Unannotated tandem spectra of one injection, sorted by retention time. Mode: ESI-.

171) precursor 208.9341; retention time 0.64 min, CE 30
181.0709:46 172.9573:100 170.1903:47 124.0393:65 87.8670:43 76.9923:40 72.9915:40

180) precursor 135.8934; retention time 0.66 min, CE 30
135.8935:93 109.0387:2 108.0441:6 107.0487:6 99.9242:8 93.0330:64 93.0272:9 92.0491:20 92.0240:100 65.0128:3

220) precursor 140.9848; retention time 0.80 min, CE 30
114.0548:9 100.0389:8 99.0074:10 98.0232:100 97.0642:9 97.0279:16 96.0439:19 96.0076:19 85.0277:10 69.0329:16

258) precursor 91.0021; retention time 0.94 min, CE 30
70.9019:100

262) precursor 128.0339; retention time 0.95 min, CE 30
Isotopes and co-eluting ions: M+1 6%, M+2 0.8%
128.0341:100 101.0229:1 85.0281:4 84.0439:1 82.0284:2

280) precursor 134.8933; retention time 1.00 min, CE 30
134.8934:100 107.0487:1 107.0348:1 99.9241:1 92.0489:1 92.0239:27 65.0129:1

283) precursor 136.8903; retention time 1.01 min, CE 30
136.8905:100 109.0282:1 108.0438:3 94.0361:1 94.0281:5 93.0331:61 92.0488:3

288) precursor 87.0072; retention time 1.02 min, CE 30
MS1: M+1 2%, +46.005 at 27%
87.0072:100 67.7068:2 59.0122:6

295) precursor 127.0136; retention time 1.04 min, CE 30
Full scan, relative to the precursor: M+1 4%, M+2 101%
127.0135:100 96.9484:4 85.0278:4 84.0437:21 83.0485:8 82.0284:32 55.0173:5

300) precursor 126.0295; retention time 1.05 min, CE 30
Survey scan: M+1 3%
126.0296:100 98.0234:6 83.0488:8 81.0333:4 67.9451:3 55.0287:9 55.0175:4

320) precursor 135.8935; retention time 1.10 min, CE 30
135.8936:80 108.0441:6 99.9244:5 94.0285:2 93.0441:9 93.0330:53 93.0273:9 92.0490:14 92.0239:100 65.0130:2

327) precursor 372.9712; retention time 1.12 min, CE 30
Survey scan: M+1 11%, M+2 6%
216.9649:5 199.0050:5 198.9541:9 173.0082:5 155.0143:7 154.9977:9 129.0179:4 112.0103:4 111.0074:100 85.0276:2

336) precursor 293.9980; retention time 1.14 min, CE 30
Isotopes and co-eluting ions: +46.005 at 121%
293.9975:6 199.0051:7 154.9977:13 138.9862:6 129.0181:6 114.0181:7 111.0074:100 106.9269:4 90.9318:4 85.0280:6

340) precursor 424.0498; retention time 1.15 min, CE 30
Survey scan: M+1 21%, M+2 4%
406.9932:19 232.9760:28 225.0515:30 199.0721:24 191.0192:61 181.0612:24 155.0816:35 114.0184:100 111.0075:38 102.0005:26

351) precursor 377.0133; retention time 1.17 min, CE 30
192.0230:2 191.0191:100 184.9850:40 173.0082:6 129.0180:3 111.0073:58 96.9682:15 87.0069:8 85.0279:3 78.9576:10

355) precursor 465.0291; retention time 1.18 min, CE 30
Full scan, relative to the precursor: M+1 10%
273.0021:9 271.1065:9 227.1160:4 191.0193:9 173.1025:7 111.0072:14 96.9682:100 78.9572:7 72.9913:5 59.0527:3

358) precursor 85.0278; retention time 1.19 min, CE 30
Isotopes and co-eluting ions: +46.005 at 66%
85.0280:100 63.0759:1

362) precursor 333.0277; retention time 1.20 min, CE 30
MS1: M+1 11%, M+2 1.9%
333.0279:65 217.0159:7 159.0096:100 158.0134:12 133.0130:37 115.9193:14 115.0023:15 111.0074:75 99.9244:12 96.9587:6

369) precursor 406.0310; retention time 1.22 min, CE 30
335.0433:2 308.0637:2 204.0504:4 175.0240:11 132.0290:18 131.0333:2 113.0228:2 111.0074:13 96.9586:100 72.9915:11

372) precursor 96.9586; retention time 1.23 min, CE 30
96.9586:100 79.9558:3 78.9575:1

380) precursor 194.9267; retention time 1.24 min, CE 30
194.9271:1 96.9587:100 78.9575:1

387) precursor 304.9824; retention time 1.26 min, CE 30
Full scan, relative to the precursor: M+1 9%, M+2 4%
200.0560:12 191.0674:2 180.0648:2 170.0450:2 135.0287:24 133.0130:6 129.0372:3 128.0341:23 96.9587:100 72.9912:1

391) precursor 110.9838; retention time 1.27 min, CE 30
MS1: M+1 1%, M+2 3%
110.9839:6 78.9575:100

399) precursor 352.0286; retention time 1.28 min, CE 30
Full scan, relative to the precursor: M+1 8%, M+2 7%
179.9790:15 175.0240:6 171.0403:7 153.0295:8 148.0062:11 141.0295:8 127.0501:12 114.0183:100 102.0005:28 64.9510:6

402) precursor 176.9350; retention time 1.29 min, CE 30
176.9351:51 158.9244:35 78.9575:100

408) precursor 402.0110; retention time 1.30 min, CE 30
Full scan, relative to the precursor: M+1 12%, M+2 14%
241.0593:4 221.0234:3 209.0054:2 178.0366:3 177.0331:100 114.0183:6 96.9681:5 80.9637:2 79.9556:3 78.9575:4

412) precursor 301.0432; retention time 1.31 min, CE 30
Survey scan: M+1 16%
166.0170:7 140.0107:8 131.0337:3 126.0019:5 125.0104:4 124.0061:100 113.0230:3 96.9682:3 78.9575:8 72.9916:11

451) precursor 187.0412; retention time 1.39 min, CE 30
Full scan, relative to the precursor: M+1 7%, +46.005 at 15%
187.0414:100 125.0955:1 115.0194:18 114.0231:2 71.0123:1

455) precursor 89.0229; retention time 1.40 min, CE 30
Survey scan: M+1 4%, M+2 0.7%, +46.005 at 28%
89.0230:100 87.0074:2 71.0124:2

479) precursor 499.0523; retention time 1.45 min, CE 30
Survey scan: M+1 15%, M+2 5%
249.0222:10 125.0103:1 124.0061:100

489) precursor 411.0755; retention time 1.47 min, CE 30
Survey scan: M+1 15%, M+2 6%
287.0639:2 286.0609:37 196.0280:13 191.9942:12 166.0171:1 145.0606:1 124.0061:100 118.0496:3 112.9843:6 79.9553:1

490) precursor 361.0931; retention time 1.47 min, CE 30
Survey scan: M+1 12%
214.0481:6 157.0109:5 145.0608:8 131.0450:7 126.0019:4 125.0104:3 124.0061:100 112.9844:4 89.0229:5 78.9575:4

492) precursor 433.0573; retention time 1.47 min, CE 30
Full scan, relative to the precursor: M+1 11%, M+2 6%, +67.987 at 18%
286.0609:23 271.0051:2 213.0490:6 196.0281:10 166.0170:2 145.0607:11 128.0341:4 124.0061:100 118.0497:6 112.9843:20

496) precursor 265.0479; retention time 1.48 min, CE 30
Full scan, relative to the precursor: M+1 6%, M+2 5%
265.0484:1 196.0233:2 129.0374:1 128.0341:12 124.0061:100 118.0496:10 113.9876:1 112.9843:80 104.0339:5 79.9557:1

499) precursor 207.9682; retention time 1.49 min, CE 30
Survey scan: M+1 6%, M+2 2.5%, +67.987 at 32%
125.0102:1 124.0061:100 79.9557:2

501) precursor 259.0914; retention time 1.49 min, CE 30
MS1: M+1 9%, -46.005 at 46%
259.0914:4 191.9942:5 131.0812:3 128.0340:7 126.0023:3 124.0061:67 119.0533:3 118.0496:100 74.0231:4 72.0075:7

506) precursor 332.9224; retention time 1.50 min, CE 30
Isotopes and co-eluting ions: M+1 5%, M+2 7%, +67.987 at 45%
196.0223:2 180.9720:2 128.0341:6 124.0058:1 113.9877:1 112.9842:100

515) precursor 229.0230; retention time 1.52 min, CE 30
161.0921:3 146.1009:4 146.0813:1 146.0449:1 145.0971:100 145.0608:32 127.0500:4 118.0496:5 114.0544:1 89.0229:2

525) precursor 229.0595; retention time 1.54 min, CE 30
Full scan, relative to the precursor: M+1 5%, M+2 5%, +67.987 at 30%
161.0922:3 146.1009:4 146.0450:2 145.0971:100 145.0607:15 127.0498:2 118.0492:2 89.0226:1

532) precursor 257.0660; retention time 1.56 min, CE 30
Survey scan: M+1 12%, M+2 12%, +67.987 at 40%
189.1238:1 174.1078:3 173.1035:88 156.0769:9 132.0849:3 131.0813:100 124.0060:4 104.9523:2 89.0228:5

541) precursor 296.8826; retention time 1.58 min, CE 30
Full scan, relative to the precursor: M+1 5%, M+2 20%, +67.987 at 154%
213.0848:2 154.0609:6 145.0971:17 145.0604:6 139.9832:5 130.0612:13 128.9583:100 128.0338:1 112.9840:3 88.0387:6

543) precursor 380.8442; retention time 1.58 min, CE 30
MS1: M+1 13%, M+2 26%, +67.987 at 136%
213.0851:3 167.0197:6 160.0608:4 154.0610:3 145.0972:17 145.0600:4 130.0610:27 128.9583:100 112.9839:11 88.0389:10

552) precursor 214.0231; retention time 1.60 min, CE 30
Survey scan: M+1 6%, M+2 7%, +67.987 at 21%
154.0611:1 145.0971:3 131.0643:1 130.0609:32 89.0421:2 88.0389:100

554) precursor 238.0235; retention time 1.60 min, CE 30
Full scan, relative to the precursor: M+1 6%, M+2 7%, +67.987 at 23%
155.0653:4 154.0611:100 137.0344:3 116.0343:1 93.0445:2 89.0230:9 59.0121:1

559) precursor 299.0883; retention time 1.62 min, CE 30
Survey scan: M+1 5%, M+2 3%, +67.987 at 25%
253.0925:3 198.9912:4 130.0609:53 124.0059:3 119.0333:3 118.0497:5 112.0499:3 96.9584:3 89.0226:4 88.0389:100

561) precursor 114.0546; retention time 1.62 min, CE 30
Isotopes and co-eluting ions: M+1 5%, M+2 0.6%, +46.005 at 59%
114.0547:100 87.0073:1 86.0233:1 85.0280:1 71.0233:1 68.9942:2 66.0334:2

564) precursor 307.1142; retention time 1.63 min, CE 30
247.0632:13 217.1188:8 187.0414:7 175.0411:14 154.0611:77 145.0971:100 145.0611:6 115.0195:9 113.0231:6 101.0230:10

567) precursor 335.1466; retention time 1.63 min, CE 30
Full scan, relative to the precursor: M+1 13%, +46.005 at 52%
174.1078:4 173.1037:100 154.0610:10 131.0813:24 119.0336:8 114.0547:13 112.9841:5 101.0230:17 100.0390:3 59.0123:4

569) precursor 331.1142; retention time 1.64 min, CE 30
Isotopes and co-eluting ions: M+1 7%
300.3637:2 283.0495:1 176.0428:2 173.1031:5 155.0638:2 154.0611:100 137.0342:2 131.0805:2 124.0060:3 108.0111:3

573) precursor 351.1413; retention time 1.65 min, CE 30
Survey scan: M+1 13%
170.0450:1 154.0612:2 148.0063:1 131.0533:3 130.0497:100 128.0339:2 119.0336:2 101.0231:2 88.0389:27 59.0123:1

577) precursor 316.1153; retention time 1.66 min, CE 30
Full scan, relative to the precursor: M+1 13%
226.0834:5 155.0650:3 154.0611:100 101.0231:4

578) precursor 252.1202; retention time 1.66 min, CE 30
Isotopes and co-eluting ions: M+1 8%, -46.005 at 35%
231.9747:16 223.0692:15 154.0608:31 124.0390:22 124.0056:67 105.0289:19 96.9679:90 91.0022:100 89.0228:58 88.0022:29

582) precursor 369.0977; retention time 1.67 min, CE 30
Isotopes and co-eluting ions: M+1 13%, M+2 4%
149.0099:3 148.0062:100 120.0111:18 70.0283:52

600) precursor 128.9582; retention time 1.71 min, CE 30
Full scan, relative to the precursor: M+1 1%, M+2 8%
112.0389:2 101.0229:6 100.0393:2 88.0390:100 86.0594:2 85.0281:14 82.0282:4 73.0281:2 71.0121:2 57.0329:4

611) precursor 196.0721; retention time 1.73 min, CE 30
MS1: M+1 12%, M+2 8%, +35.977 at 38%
196.0741:58 154.0612:69 151.0598:16 134.0710:13 129.0180:14 128.0339:13 124.0056:6 110.0710:100 75.0073:23 59.0120:16

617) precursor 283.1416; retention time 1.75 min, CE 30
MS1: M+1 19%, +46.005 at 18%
253.0945:6 179.0647:4 178.0614:100 154.0609:10 134.0711:39 134.0266:6 107.0597:4 95.0234:4 89.0225:5 74.0228:4

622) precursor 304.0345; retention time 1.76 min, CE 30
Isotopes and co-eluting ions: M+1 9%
273.1674:4 259.0714:4 230.0777:6 187.0502:4 173.0917:36 154.0608:5 131.0808:4 130.0494:7 125.0340:5 110.0346:100

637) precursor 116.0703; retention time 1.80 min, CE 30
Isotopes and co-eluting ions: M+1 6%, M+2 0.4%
116.0703:100 73.0278:2

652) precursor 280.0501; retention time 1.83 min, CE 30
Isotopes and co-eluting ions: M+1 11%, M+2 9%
132.0112:100 118.0492:4 89.0230:1

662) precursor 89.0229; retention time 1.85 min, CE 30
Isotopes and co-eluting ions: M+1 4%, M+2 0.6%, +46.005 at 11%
89.0230:100 87.0072:2 71.0124:3

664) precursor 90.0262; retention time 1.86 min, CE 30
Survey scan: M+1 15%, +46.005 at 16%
90.0262:100 87.0073:19 71.0123:28 59.0120:5

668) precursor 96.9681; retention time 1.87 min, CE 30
96.9681:21 78.9575:100

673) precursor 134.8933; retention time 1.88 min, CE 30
134.8934:91 116.0055:2 107.0350:4 93.0271:2 92.0488:2 92.0240:100 75.0073:7 65.0128:3

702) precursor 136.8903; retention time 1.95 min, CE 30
136.8905:87 109.0392:1 109.0283:1 108.0440:3 94.0281:10 93.0442:19 93.0331:100 92.0490:7 65.9968:1

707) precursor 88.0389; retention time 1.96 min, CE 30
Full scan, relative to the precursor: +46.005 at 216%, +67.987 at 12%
88.0389:100 71.0124:58 60.9914:5 59.0121:20

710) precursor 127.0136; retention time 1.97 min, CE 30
127.0136:3 99.0437:5 84.0520:3 84.0444:1 83.0487:100 82.0284:2

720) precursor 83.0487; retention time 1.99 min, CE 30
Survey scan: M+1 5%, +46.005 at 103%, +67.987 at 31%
83.0487:100 66.9576:2 55.0172:1

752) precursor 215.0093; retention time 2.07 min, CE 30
215.0095:22 174.0964:3 173.0923:100 171.1133:6 171.1015:6 148.0426:5 144.0290:10 129.1020:8 74.0232:5 58.0283:23

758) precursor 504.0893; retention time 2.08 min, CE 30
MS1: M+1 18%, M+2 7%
390.0644:7 389.0620:100 357.0895:28 355.0743:9 309.0955:27 291.0847:7 275.1078:6 102.0004:10 96.9681:40 78.9575:90

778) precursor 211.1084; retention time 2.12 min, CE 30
211.1084:100 167.0598:3 153.0538:4 151.0139:7 137.0705:5 124.0393:2 124.0088:2 114.0547:23 66.0362:2 66.0334:16

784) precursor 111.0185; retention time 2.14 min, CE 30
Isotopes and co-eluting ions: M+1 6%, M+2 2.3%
111.0186:100 66.0334:1

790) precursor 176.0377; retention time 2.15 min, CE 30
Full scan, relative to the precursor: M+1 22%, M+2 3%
176.0369:19 146.9600:20 130.0858:5 129.0379:5 128.0340:100 98.0233:16 87.0072:7 84.0439:16 74.0232:7 71.0120:3

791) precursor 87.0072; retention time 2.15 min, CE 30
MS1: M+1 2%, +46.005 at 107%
87.0072:100 82.0518:2 73.9583:2 59.0121:5

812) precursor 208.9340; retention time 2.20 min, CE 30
180.9636:95 172.9569:100 107.0485:84 89.0229:83 85.9268:70 66.0329:69 63.9050:58 54.0170:65

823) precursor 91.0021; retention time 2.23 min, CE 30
85.4639:98 68.8306:93 61.4566:100 61.3729:99 52.1448:87

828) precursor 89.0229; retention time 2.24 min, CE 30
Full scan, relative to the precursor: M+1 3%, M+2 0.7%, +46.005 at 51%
89.0229:100 87.0074:2 71.0122:3

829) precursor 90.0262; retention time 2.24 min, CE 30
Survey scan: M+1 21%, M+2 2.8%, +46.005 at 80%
90.0263:100 87.0074:19 71.0124:24 59.0125:10

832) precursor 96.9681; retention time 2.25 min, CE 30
96.9682:23 78.9576:100

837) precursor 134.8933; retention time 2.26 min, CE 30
134.8934:98 93.0271:2 92.0239:100 65.0130:2

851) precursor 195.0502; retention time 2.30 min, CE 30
195.0504:14 177.8927:13 176.8944:100 129.0178:5 116.9272:12 75.0073:7

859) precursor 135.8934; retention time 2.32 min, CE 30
135.8936:18 108.0438:2 99.9242:1 93.0330:16 93.0271:6 92.0490:4 92.0239:100 65.0127:2

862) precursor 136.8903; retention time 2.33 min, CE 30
136.8904:100 123.0312:4 108.0438:3 94.0361:1 94.0282:5 93.0441:11 93.0330:64 93.0272:9 92.0486:4 92.0237:3

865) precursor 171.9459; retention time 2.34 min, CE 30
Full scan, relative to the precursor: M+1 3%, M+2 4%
171.9461:82 154.9463:100 131.0814:41 130.0859:24 127.0752:4 115.9193:83 111.0800:15 99.9245:38 85.0280:7 74.0230:6

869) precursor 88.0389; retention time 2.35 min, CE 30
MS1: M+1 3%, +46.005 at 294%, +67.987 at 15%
88.0389:100 71.0123:53 60.9913:10 59.0148:4 59.0121:16

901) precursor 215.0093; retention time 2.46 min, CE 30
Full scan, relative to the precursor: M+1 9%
215.0095:100 201.8901:1 150.9645:1 148.0426:1 127.9129:1 59.0120:1

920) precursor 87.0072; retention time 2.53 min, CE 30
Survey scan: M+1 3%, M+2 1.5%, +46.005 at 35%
87.0072:100 66.4957:2 59.0122:7 52.8072:2

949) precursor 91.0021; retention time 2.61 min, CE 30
83.0454:100 62.9225:93

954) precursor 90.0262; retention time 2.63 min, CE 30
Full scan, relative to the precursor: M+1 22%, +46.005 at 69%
90.0262:100 87.0073:21 71.0123:30 59.0120:8

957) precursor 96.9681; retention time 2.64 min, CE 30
96.9681:23 78.9575:100

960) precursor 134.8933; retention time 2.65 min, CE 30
134.8934:100 92.0240:86

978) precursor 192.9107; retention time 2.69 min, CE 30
192.9109:100 178.0266:10 177.0147:2 174.9004:14 159.0515:2 149.0591:3 147.0284:2 134.0361:3 129.0180:2 117.0559:2

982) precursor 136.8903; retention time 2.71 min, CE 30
136.8905:100 123.0309:1 110.0231:1 108.0440:3 99.9243:1 94.0282:4 93.0441:10 93.0331:66 92.0487:4 92.0239:2

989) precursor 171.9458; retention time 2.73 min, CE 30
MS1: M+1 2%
171.9461:86 154.9462:100 131.0809:20 130.0866:31 127.0747:7 116.9195:8 115.9193:85 111.0797:17 99.9241:35 74.0228:9

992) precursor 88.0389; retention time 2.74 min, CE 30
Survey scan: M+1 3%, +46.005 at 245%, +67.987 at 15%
88.0388:100 71.0119:39 60.9913:8 59.0120:9

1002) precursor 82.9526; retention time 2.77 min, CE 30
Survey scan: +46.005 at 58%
82.9526:100 66.9576:3

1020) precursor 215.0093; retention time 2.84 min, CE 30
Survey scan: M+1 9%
215.0094:100 177.9013:2 74.0233:2

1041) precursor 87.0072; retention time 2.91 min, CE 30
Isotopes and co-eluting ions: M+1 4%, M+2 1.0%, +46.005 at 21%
87.0072:100 68.7923:2 64.8609:2 59.9838:2 59.0120:10 54.7366:2 50.6147:2

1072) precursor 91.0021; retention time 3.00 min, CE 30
52.0178:100

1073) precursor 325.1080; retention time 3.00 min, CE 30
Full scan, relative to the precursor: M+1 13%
325.1080:100 245.9821:2 223.0391:3 169.9760:2 124.0059:4 121.8834:3 119.0230:3

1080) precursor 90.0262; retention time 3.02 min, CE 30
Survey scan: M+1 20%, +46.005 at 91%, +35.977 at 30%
90.0262:100 87.0072:22 71.0123:31 59.0120:11

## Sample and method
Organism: Mus musculus
Acquired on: Thermo Q Exactive Orbitrap
Preparation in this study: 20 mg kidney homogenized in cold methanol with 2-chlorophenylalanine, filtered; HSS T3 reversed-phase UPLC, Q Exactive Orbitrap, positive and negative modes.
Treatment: unilateral ischemia-reperfusion (UIR)
Material: kidney
Time: day 21 after surgery
Strain: C57BL/6
Method: negative mode
Study: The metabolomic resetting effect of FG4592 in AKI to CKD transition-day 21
